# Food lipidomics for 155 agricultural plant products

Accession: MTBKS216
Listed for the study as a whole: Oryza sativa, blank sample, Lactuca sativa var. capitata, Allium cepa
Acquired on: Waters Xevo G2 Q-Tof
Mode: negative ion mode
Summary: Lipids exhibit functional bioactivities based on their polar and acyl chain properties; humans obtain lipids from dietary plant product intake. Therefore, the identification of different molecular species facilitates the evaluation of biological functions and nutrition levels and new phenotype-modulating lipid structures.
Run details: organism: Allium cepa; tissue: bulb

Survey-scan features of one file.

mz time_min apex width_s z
130.039 6.50 2.7e2 2 -
116.928 6.50 1.8e2 2 -
123.053 6.51 1.9e2 1 -
695.463 6.51 4.7e2 3 -
872.623 6.51 4.4e2 2 -
134.895 6.51 3.1e2 5 -
221.844 6.51 2.9e2 4 -
1059.824 6.52 3.9e2 3 1
873.640 6.52 3.9e2 3 -
856.679 6.52 4.8e2 3 -
1032.806 6.52 3.2e2 2 -
670.452 6.52 5.2e2 5 -
691.431 6.52 5.0e2 6 -
693.459 6.52 4.6e2 5 -
257.820 6.52 1.9e2 3 -
842.597 6.53 4.4e2 3 -
672.461 6.53 4.1e2 8 -
980.772 6.53 2.0e2 3 -
182.837 6.53 1.7e2 3 -
734.435 6.55 2.5e2 6 -
623.479 6.56 5.3e2 3 -
767.355 6.56 5.3e2 3 1
625.470 6.56 2.3e2 5 -
120.058 6.56 1.7e2 5 -
219.847 6.57 5.7e2 7 -
749.492 6.57 5.4e2 6 -
765.371 6.57 3.8e2 4 -
142.883 6.57 3.3e2 7 -
137.026 6.57 2.1e2 5 -
672.533 6.58 5.4e2 4 -
320.713 6.58 5.4e2 2 -
856.624 6.58 1.9e2 3 -
652.500 6.58 1.7e2 5 -
695.478 6.59 3.8e2 6 -
769.367 6.59 1.7e2 3 -
159.980 6.61 2.9e2 4 -
199.810 6.61 2.3e2 3 -
916.696 6.61 1.7e2 4 -
144.883 6.61 3.7e2 6 -
842.582 6.62 2.3e2 4 -
624.492 6.62 1.8e2 8 -
1008.806 6.63 4.4e2 2 -
221.844 6.64 4.2e2 2 -
134.893 6.64 2.8e2 2 -
182.838 6.64 2.3e2 2 -
159.974 6.64 1.9e2 4 -
692.429 6.64 3.8e2 1 -
696.461 6.64 2.7e2 2 -
320.718 6.64 6.3e2 4 -
195.809 6.64 4.4e2 2 -
1201.853 6.64 3.6e2 2 -
650.482 6.64 3.0e2 2 -
747.482 6.65 5.4e2 2 -
845.624 6.65 3.0e2 2 -
148.050 6.65 2.1e2 3 -
758.667 6.65 2.0e2 2 -
137.031 6.65 1.7e2 3 -
887.709 6.65 2.9e2 2 -
916.707 6.65 2.1e2 3 -
1035.823 6.66 5.0e2 3 -
1202.867 6.66 2.9e2 4 -
101.935 6.66 2.2e2 3 -
872.642 6.66 6.4e2 9 1
139.047 6.66 4.4e2 2 -
693.459 6.66 4.3e2 3 -
672.475 6.66 3.3e2 2 -
1191.816 6.66 1.9e2 3 -
257.818 6.67 2.8e2 3 -
142.880 6.67 3.6e2 5 -
144.880 6.67 3.4e2 4 -
123.050 6.67 3.1e2 2 -
324.711 6.67 2.7e2 1 -
322.714 6.68 5.9e2 4 -
844.592 6.68 4.7e2 4 -
116.925 6.68 2.3e2 2 -
691.431 6.69 4.7e2 7 -
913.726 6.69 2.2e2 3 -
137.009 6.69 1.9e2 2 -
182.835 6.70 2.4e2 2 -
174.957 6.70 2.3e2 2 -
157.927 6.70 1.8e2 2 -
257.818 6.70 3.7e2 1 -
856.601 6.70 2.6e2 2 -
1009.826 6.70 1.7e2 3 -
107.025 6.71 2.1e2 4 -
144.874 6.71 1.8e2 3 -
137.033 6.71 2.9e2 2 -
137.012 6.72 3.5e2 3 -
1227.862 6.72 3.3e2 4 -
842.597 6.72 3.2e2 4 -
320.717 6.73 5.8e2 2 -
130.042 6.73 2.8e2 2 -
871.622 6.74 4.5e2 3 -
255.824 6.74 3.1e2 2 -
697.489 6.74 2.8e2 3 -
223.836 6.74 2.5e2 1 -
587.502 6.75 2.8e2 1 -
134.893 6.75 2.0e2 1 -
101.936 6.75 2.2e2 4 -
136.050 6.75 2.1e2 3 -
